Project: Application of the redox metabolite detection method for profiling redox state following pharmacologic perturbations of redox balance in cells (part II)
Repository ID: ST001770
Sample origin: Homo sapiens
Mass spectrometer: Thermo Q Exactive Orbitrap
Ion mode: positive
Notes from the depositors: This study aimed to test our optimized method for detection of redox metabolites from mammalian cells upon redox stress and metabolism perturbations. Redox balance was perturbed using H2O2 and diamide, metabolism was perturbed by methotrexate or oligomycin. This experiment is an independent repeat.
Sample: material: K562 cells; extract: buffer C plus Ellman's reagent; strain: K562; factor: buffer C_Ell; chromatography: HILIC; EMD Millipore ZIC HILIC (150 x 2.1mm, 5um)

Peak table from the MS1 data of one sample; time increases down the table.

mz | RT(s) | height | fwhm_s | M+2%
169.133 | 622 | 6.1e4 | 24 | -
282.221 | 622 | 5.1e4 | 13 | -
263.012 | 624 | 4.9e5 | 11 | -
110.071 | 624 | 4.3e5 | 26 | -
235.092 | 624 | 3.2e5 | 15 | -
165.088 | 624 | 3.2e5 | 24 | -
492.008 | 624 | 2.8e5 | 24 | -
255.008 | 624 | 2.0e5 | 11 | -
233.026 | 624 | 1.5e5 | 17 | -
174.998 | 624 | 9.2e4 | 13 | -
236.998 | 624 | 9.1e4 | 13 | -
349.054 | 624 | 8.7e4 | 11 | -
89.107 | 624 | 8.1e4 | 13 | -
730.235 | 624 | 8.0e4 | 9 | -
297.084 | 624 | 7.2e4 | 9 | -
303.177 | 624 | 7.2e4 | 9 | -
258.662 | 624 | 7.0e4 | 9 | -
172.169 | 624 | 6.3e4 | 22 | -
156.070 | 624 | 5.9e4 | 9 | -
374.062 | 624 | 5.5e4 | 17 | -
250.188 | 624 | 5.4e4 | 9 | -
233.042 | 624 | 5.2e4 | 11 | -
235.056 | 624 | 5.2e4 | 11 | -
372.065 | 624 | 5.1e4 | 20 | -
172.133 | 624 | 4.8e4 | 15 | -
129.138 | 626 | 1.0e6 | 13 | -
232.140 | 626 | 3.4e5 | 11 | -
234.076 | 626 | 3.4e5 | 17 | -
339.344 | 626 | 1.5e5 | 241 | -
293.084 | 626 | 1.4e5 | 11 | -
318.201 | 626 | 1.2e5 | 11 | -
187.071 | 626 | 1.2e5 | 13 | -
208.044 | 626 | 1.2e5 | 33 | -
156.987 | 626 | 9.4e4 | 11 | -
147.162 | 626 | 9.1e4 | 9 | -
203.223 | 626 | 7.7e4 | 9 | -
250.051 | 626 | 7.3e4 | 9 | -
304.247 | 626 | 7.0e4 | 30 | -
332.330 | 626 | 6.7e4 | 20 | -
232.042 | 626 | 6.6e4 | 13 | -
170.129 | 626 | 5.3e4 | 20 | -
294.054 | 628 | 1.3e5 | 117 | -
164.008 | 628 | 1.1e5 | 9 | -
261.120 | 628 | 8.2e4 | 15 | -
285.200 | 628 | 7.8e4 | 24 | -
448.363 | 628 | 7.5e4 | 20 | -
186.062 | 628 | 7.5e4 | 15 | -
431.383 | 628 | 7.4e4 | 22 | -
384.402 | 628 | 6.5e4 | 9 | -
189.179 | 628 | 6.5e4 | 13 | -
178.122 | 628 | 6.2e4 | 9 | -
174.128 | 628 | 5.9e4 | 22 | -
227.175 | 628 | 5.0e4 | 20 | -
210.196 | 628 | 4.9e4 | 11 | -
123.092 | 628 | 4.9e4 | 9 | -
123.117 | 628 | 4.9e4 | 9 | -
276.155 | 631 | 2.9e5 | 11 | -
142.026 | 631 | 2.4e5 | 13 | -
241.048 | 631 | 1.3e5 | 11 | -
287.052 | 631 | 8.7e4 | 9 | -
139.098 | 631 | 8.1e4 | 28 | -
155.106 | 631 | 5.8e4 | 13 | -
177.113 | 631 | 4.9e4 | 13 | -
261.242 | 631 | 4.5e4 | 9 | -
338.076 | 633 | 7.3e5 | 11 | -
262.103 | 633 | 3.7e5 | 37 | -
253.008 | 633 | 2.5e5 | 20 | -
262.906 | 633 | 2.5e5 | 15 | -
243.097 | 633 | 1.8e5 | 13 | -
380.857 | 633 | 1.4e5 | 7 | -
276.084 | 633 | 9.7e4 | 9 | -
253.102 | 633 | 7.9e4 | 19 | -
237.107 | 633 | 7.6e4 | 20 | -
213.015 | 633 | 7.1e4 | 11 | -
120.056 | 633 | 5.6e4 | 17 | -
664.459 | 633 | 5.0e4 | 11 | -
142.948 | 635 | 6.4e5 | 20 | -
221.077 | 635 | 2.6e5 | 20 | -
452.843 | 635 | 2.3e5 | 15 | -
261.108 | 635 | 2.1e5 | 13 | -
436.865 | 635 | 1.9e5 | 15 | -
168.065 | 635 | 1.7e5 | 17 | -
218.984 | 635 | 1.2e5 | 37 | -
358.875 | 635 | 1.2e5 | 15 | -
97.028 | 635 | 9.9e4 | 15 | -
373.910 | 635 | 8.9e4 | 11 | -
360.883 | 635 | 8.2e4 | 13 | -
293.097 | 635 | 8.0e4 | 26 | -
254.086 | 635 | 7.2e4 | 22 | -
275.934 | 635 | 6.3e4 | 13 | -
166.107 | 635 | 5.9e4 | 9 | -
263.123 | 635 | 5.4e4 | 9 | -
136.062 | 637 | 8.9e5 | 15 | -
138.055 | 637 | 6.2e5 | 17 | -
414.884 | 637 | 3.5e5 | 17 | -
212.032 | 637 | 2.4e5 | 13 | -
240.924 | 637 | 2.0e5 | 17 | -
234.185 | 637 | 1.3e5 | 235 | -
203.006 | 637 | 9.7e4 | 15 | -
482.805 | 637 | 9.0e4 | 11 | -
187.079 | 637 | 8.2e4 | 15 | -
338.901 | 637 | 7.8e4 | 13 | -
480.936 | 637 | 6.5e4 | 9 | -
292.102 | 637 | 5.7e4 | 15 | -
400.243 | 637 | 5.4e4 | 13 | -
383.217 | 637 | 4.9e4 | 22 | -
193.133 | 637 | 4.8e4 | 15 | -
194.154 | 637 | 4.5e4 | 9 | -
416.860 | 639 | 1.0e6 | 13 | -
438.842 | 639 | 9.2e5 | 13 | -
460.823 | 639 | 4.0e5 | 13 | -
500.023 | 639 | 3.8e5 | 17 | -
306.094 | 639 | 3.7e5 | 26 | -
336.893 | 639 | 2.9e5 | 15 | -
176.961 | 639 | 2.9e5 | 17 | -
218.124 | 639 | 2.8e5 | 13 | -
475.095 | 639 | 2.7e5 | 24 | -
209.059 | 639 | 2.3e5 | 17 | -
174.039 | 639 | 2.3e5 | 33 | -
288.083 | 639 | 2.0e5 | 9 | -
256.927 | 639 | 1.5e5 | 17 | -
504.962 | 639 | 1.3e5 | 13 | -
658.740 | 639 | 1.3e5 | 9 | -
305.000 | 639 | 1.1e5 | 17 | -
700.918 | 639 | 1.1e5 | 13 | -
433.886 | 639 | 1.1e5 | 11 | -
382.959 | 639 | 9.1e4 | 9 | -
204.050 | 639 | 8.8e4 | 13 | -
602.942 | 639 | 7.6e4 | 11 | -
400.900 | 639 | 7.3e4 | 13 | -
156.029 | 639 | 6.7e4 | 13 | -
136.931 | 639 | 6.3e4 | 41 | -
200.032 | 639 | 5.8e4 | 9 | -
580.781 | 639 | 5.1e4 | 9 | -
245.056 | 641 | 6.8e5 | 13 | -
482.996 | 641 | 4.1e5 | 17 | -
184.064 | 641 | 3.1e5 | 13 | -
357.055 | 641 | 2.9e5 | 13 | -
184.083 | 641 | 2.7e5 | 6 | -
638.926 | 641 | 1.3e5 | 11 | -
278.994 | 641 | 1.1e5 | 13 | -
120.966 | 641 | 8.1e4 | 11 | -
219.097 | 641 | 7.1e4 | 9 | -
274.091 | 641 | 6.7e4 | 17 | -
126.022 | 641 | 5.5e4 | 9 | -
248.087 | 644 | 5.1e5 | 17 | -
430.861 | 644 | 5.1e5 | 17 | -
271.041 | 644 | 5.1e5 | 15 | -
109.028 | 644 | 4.9e5 | 13 | -
184.048 | 644 | 4.6e5 | 13 | -
196.961 | 644 | 2.0e5 | 13 | -
240.026 | 644 | 1.9e5 | 9 | -
207.005 | 644 | 1.5e5 | 15 | -
240.142 | 644 | 1.5e5 | 506 | -
134.027 | 644 | 1.4e5 | 11 | -
402.977 | 644 | 1.4e5 | 13 | -
260.052 | 644 | 1.3e5 | 17 | -
280.066 | 644 | 1.1e5 | 15 | -
250.055 | 644 | 9.8e4 | 17 | -
141.018 | 644 | 8.7e4 | 28 | -
376.971 | 644 | 7.3e4 | 9 | -
494.937 | 644 | 6.7e4 | 13 | -
265.008 | 644 | 6.3e4 | 9 | -
181.070 | 646 | 8.9e5 | 9 | -
190.107 | 646 | 4.4e5 | 189 | -
184.065 | 646 | 4.3e5 | 30 | -
133.061 | 646 | 3.5e5 | 15 | -
389.131 | 646 | 3.1e5 | 13 | -
192.050 | 646 | 2.9e5 | 35 | -
127.039 | 646 | 2.6e5 | 13 | -
854.120 | 646 | 2.5e5 | 15 | -
226.128 | 646 | 2.2e5 | 15 | -
170.058 | 646 | 2.2e5 | 37 | -
226.180 | 646 | 1.9e5 | 220 | -
171.005 | 646 | 1.9e5 | 13 | -
81.033 | 646 | 1.4e5 | 9 | -
233.113 | 646 | 1.4e5 | 9 | -
212.105 | 646 | 1.4e5 | 22 | -
416.872 | 646 | 1.3e5 | 9 | -
163.060 | 646 | 1.3e5 | 9 | -
192.987 | 646 | 1.3e5 | 9 | -
190.034 | 646 | 1.3e5 | 22 | -
212.086 | 646 | 1.2e5 | 11 | -
150.055 | 646 | 1.2e5 | 9 | -
74.060 | 646 | 1.1e5 | 24 | -
414.005 | 646 | 1.0e5 | 185 | -
414.970 | 646 | 1.0e5 | 9 | -
160.042 | 646 | 9.1e4 | 30 | -
260.196 | 646 | 8.8e4 | 11 | -
223.063 | 646 | 8.8e4 | 17 | -
205.086 | 646 | 7.3e4 | 22 | -
182.081 | 646 | 7.1e4 | 30 | -
156.042 | 646 | 6.5e4 | 11 | -
231.061 | 646 | 6.1e4 | 11 | -
280.103 | 646 | 5.9e4 | 22 | -
112.039 | 646 | 5.6e4 | 11 | -
223.065 | 646 | 5.4e4 | 11 | -
529.986 | 648 | 1.0e6 | 9 | -
324.058 | 648 | 6.2e5 | 13 | -
120.065 | 648 | 6.1e5 | 22 | -
225.015 | 648 | 4.0e5 | 13 | -
313.029 | 648 | 2.9e5 | 15 | -
231.011 | 648 | 2.6e5 | 13 | -
368.063 | 648 | 2.2e5 | 32 | -
145.049 | 648 | 2.1e5 | 22 | -
360.139 | 648 | 2.1e5 | 13 | -
747.906 | 648 | 1.9e5 | 17 | -
298.992 | 648 | 1.3e5 | 9 | -
184.086 | 648 | 1.3e5 | 11 | -
247.047 | 648 | 1.2e5 | 15 | -
278.063 | 648 | 1.2e5 | 22 | -
839.877 | 648 | 1.1e5 | 11 | -
86.060 | 648 | 1.1e5 | 24 | -
299.036 | 648 | 1.0e5 | 9 | -
295.149 | 648 | 1.0e5 | 9 | -
730.069 | 648 | 9.6e4 | 9 | -
294.081 | 648 | 8.5e4 | 9 | -
163.075 | 648 | 7.5e4 | 41 | -
214.047 | 648 | 7.0e4 | 9 | -
308.090 | 648 | 6.1e4 | 15 | -
198.127 | 648 | 6.1e4 | 11 | -
725.925 | 650 | 9.8e5 | 17 | 16
132.065 | 650 | 3.5e5 | 71 | -
741.903 | 650 | 3.5e5 | 19 | -
219.005 | 650 | 2.7e5 | 15 | -
237.015 | 650 | 2.6e5 | 11 | -
277.055 | 650 | 2.5e5 | 11 | -
210.061 | 650 | 2.2e5 | 28 | -
768.030 | 650 | 2.1e5 | 11 | -
322.112 | 650 | 1.7e5 | 15 | -
194.117 | 650 | 1.7e5 | 233 | -
230.042 | 650 | 1.5e5 | 28 | -
119.085 | 650 | 1.5e5 | 211 | -
772.486 | 650 | 1.3e5 | 9 | -
184.139 | 650 | 9.6e4 | 35 | -
427.564 | 650 | 8.6e4 | 9 | -
310.112 | 650 | 7.5e4 | 9 | -
154.086 | 650 | 6.8e4 | 28 | -
100.076 | 650 | 6.6e4 | 45 | -
219.017 | 650 | 5.5e4 | 11 | -
627.948 | 652 | 1.0e6 | 17 | -
397.164 | 652 | 8.3e5 | 30 | -
710.034 | 652 | 8.0e5 | 13 | 17
508.041 | 652 | 4.3e5 | 15 | -
396.091 | 652 | 2.8e5 | 11 | -
260.044 | 652 | 2.3e5 | 15 | -
205.082 | 652 | 2.0e5 | 19 | -
726.011 | 652 | 1.5e5 | 11 | -
316.994 | 652 | 1.1e5 | 11 | -
148.080 | 652 | 1.1e5 | 59 | -
783.475 | 652 | 1.1e5 | 11 | -
798.040 | 652 | 1.1e5 | 9 | -
137.059 | 652 | 1.0e5 | 19 | -
177.958 | 652 | 1.0e5 | 37 | -
158.096 | 652 | 9.5e4 | 205 | -
508.064 | 652 | 9.5e4 | 9 | -
205.154 | 652 | 9.3e4 | 13 | -
244.066 | 652 | 9.0e4 | 13 | -
823.987 | 652 | 7.6e4 | 13 | -
220.133 | 652 | 7.3e4 | 146 | -
572.996 | 654 | 2.4e5 | 17 | -
336.105 | 654 | 1.7e5 | 15 | -
290.123 | 654 | 9.9e4 | 126 | -
291.047 | 654 | 7.8e4 | 11 | -
426.101 | 654 | 7.6e4 | 9 | -
126.999 | 654 | 6.7e4 | 13 | -
332.330 | 654 | 6.5e4 | 41 | -
546.999 | 657 | 3.4e5 | 17 | 22
97.991 | 657 | 2.3e5 | 22 | -
525.028 | 657 | 7.3e4 | 9 | -
212.081 | 657 | 6.9e4 | 9 | -
177.113 | 657 | 6.4e4 | 9 | -
372.065 | 657 | 5.1e4 | 13 | -
691.066 | 657 | 4.4e4 | 9 | -
149.023 | 659 | 5.5e5 | 551 | -
545.949 | 659 | 5.5e5 | 15 | -
572.000 | 659 | 3.6e5 | 19 | -
586.975 | 659 | 2.3e5 | 17 | -
643.925 | 659 | 2.1e5 | 26 | -
629.946 | 659 | 1.8e5 | 19 | -
214.099 | 659 | 1.8e5 | 45 | -
212.084 | 659 | 1.7e5 | 28 | -
553.060 | 659 | 1.6e5 | 19 | -
508.053 | 659 | 1.2e5 | 13 | -
567.969 | 659 | 1.1e5 | 22 | -
359.084 | 659 | 9.4e4 | 11 | -
139.123 | 659 | 9.4e4 | 187 | -
948.707 | 659 | 8.4e4 | 20 | -
163.075 | 659 | 8.2e4 | 37 | -
935.029 | 659 | 7.6e4 | 13 | -
788.613 | 659 | 7.3e4 | 43 | -
488.358 | 659 | 4.8e4 | 13 | -
268.103 | 661 | 1.9e5 | 33 | -
219.174 | 661 | 1.2e5 | 237 | -
281.099 | 661 | 9.8e4 | 26 | -
328.011 | 661 | 9.7e4 | 196 | -
491.090 | 661 | 7.1e4 | 13 | -
464.373 | 661 | 6.9e4 | 13 | -
220.117 | 661 | 6.6e4 | 109 | -
383.217 | 661 | 6.3e4 | 39 | -
186.016 | 661 | 5.9e4 | 9 | -
250.188 | 661 | 5.6e4 | 91 | -
198.128 | 661 | 5.6e4 | 17 | -
664.460 | 661 | 4.7e4 | 9 | -
338.341 | 663 | 6.3e5 | 315 | -
567.061 | 663 | 5.4e5 | 15 | -
912.004 | 663 | 5.2e5 | 15 | -
298.114 | 663 | 4.9e5 | 13 | -
274.971 | 663 | 1.5e5 | 13 | -
292.981 | 663 | 1.2e5 | 13 | -
307.032 | 663 | 1.1e5 | 15 | -
266.088 | 663 | 1.1e5 | 26 | -
737.993 | 663 | 1.0e5 | 11 | -
346.125 | 663 | 9.1e4 | 24 | -
358.233 | 663 | 7.9e4 | 96 | -
215.094 | 663 | 7.2e4 | 41 | -
591.048 | 663 | 6.8e4 | 11 | -
360.149 | 663 | 6.3e4 | 11 | -
225.196 | 663 | 6.2e4 | 22 | -
247.093 | 663 | 5.2e4 | 9 | -
809.010 | 665 | 5.2e5 | 13 | -
226.055 | 665 | 3.6e5 | 15 | -
176.037 | 665 | 3.1e5 | 11 | -
97.029 | 665 | 2.7e5 | 15 | -
212.085 | 665 | 1.7e5 | 39 | -
254.086 | 665 | 1.3e5 | 20 | -
502.986 | 665 | 1.3e5 | 13 | -
366.115 | 665 | 1.1e5 | 15 | -
274.014 | 665 | 1.1e5 | 13 | -
612.119 | 665 | 9.5e4 | 11 | -
195.977 | 665 | 8.1e4 | 9 | -
319.113 | 665 | 7.3e4 | 9 | -
172.133 | 665 | 6.3e4 | 28 | -
178.950 | 665 | 6.0e4 | 13 | -
399.250 | 665 | 5.2e4 | 22 | -
310.310 | 665 | 4.9e4 | 17 | -
79.021 | 665 | 4.9e4 | 13 | -
374.062 | 665 | 4.7e4 | 11 | -
426.991 | 667 | 2.8e5 | 17 | -
231.011 | 667 | 2.0e5 | 37 | -
309.165 | 667 | 7.6e4 | 11 | -
537.166 | 667 | 7.5e4 | 189 | -
130.086 | 667 | 7.3e4 | 13 | -
319.160 | 667 | 7.3e4 | 11 | -
753.969 | 667 | 7.0e4 | 13 | -
538.164 | 667 | 6.3e4 | 30 | -
261.242 | 667 | 6.1e4 | 83 | -
150.027 | 667 | 5.2e4 | 20 | -
90.055 | 667 | 4.9e4 | 15 | -
300.107 | 669 | 9.6e5 | 13 | -
538.083 | 669 | 3.2e5 | 15 | -
611.025 | 669 | 2.9e5 | 15 | -
191.066 | 669 | 2.7e5 | 13 | -
138.055 | 669 | 2.6e5 | 15 | -
282.096 | 669 | 1.8e5 | 11 | -
313.175 | 669 | 1.1e5 | 235 | -
321.057 | 669 | 1.0e5 | 17 | -
264.086 | 669 | 5.0e4 | 9 | -
744.082 | 672 | 5.3e5 | 17 | -
343.039 | 672 | 2.8e5 | 15 | -
364.065 | 672 | 1.8e5 | 13 | -
205.086 | 672 | 8.6e4 | 183 | -
172.060 | 672 | 8.3e4 | 13 | -
120.044 | 672 | 6.2e4 | 17 | -
134.045 | 672 | 5.3e4 | 11 | -
123.055 | 674 | 5.0e5 | 178 | -
372.544 | 674 | 2.5e5 | 17 | -
233.124 | 674 | 2.0e5 | 20 | -
665.038 | 674 | 1.3e5 | 20 | -
334.124 | 674 | 9.5e4 | 11 | -
849.072 | 674 | 8.2e4 | 11 | -
237.108 | 674 | 6.6e4 | 61 | -
227.175 | 674 | 5.5e4 | 83 | -
177.113 | 674 | 5.4e4 | 9 | -
114.055 | 674 | 5.2e4 | 17 | -
532.384 | 674 | 4.8e4 | 92 | -
261.036 | 676 | 8.2e5 | 15 | -
278.063 | 676 | 4.8e5 | 13 | -
306.094 | 676 | 3.3e5 | 15 | -
333.057 | 676 | 2.0e5 | 22 | -
768.031 | 676 | 1.9e5 | 13 | -
790.012 | 676 | 1.4e5 | 13 | -
298.992 | 676 | 8.7e4 | 11 | -
364.100 | 676 | 6.0e4 | 13 | -
934.088 | 676 | 5.0e4 | 11 | -
243.026 | 678 | 8.4e5 | 15 | -
207.005 | 678 | 6.0e5 | 13 | -
521.066 | 678 | 3.1e5 | 11 | -
408.161 | 678 | 3.0e5 | 13 | -
631.170 | 678 | 2.7e5 | 11 | -
287.087 | 678 | 2.1e5 | 13 | -
543.048 | 678 | 2.1e5 | 13 | -
343.053 | 678 | 2.0e5 | 15 | -
402.977 | 678 | 1.6e5 | 17 | -
587.109 | 678 | 1.4e5 | 9 | -
378.186 | 678 | 1.3e5 | 9 | -
431.102 | 678 | 1.1e5 | 13 | -
158.045 | 678 | 9.7e4 | 13 | -
109.028 | 678 | 7.8e4 | 13 | -
145.049 | 678 | 7.1e4 | 28 | -
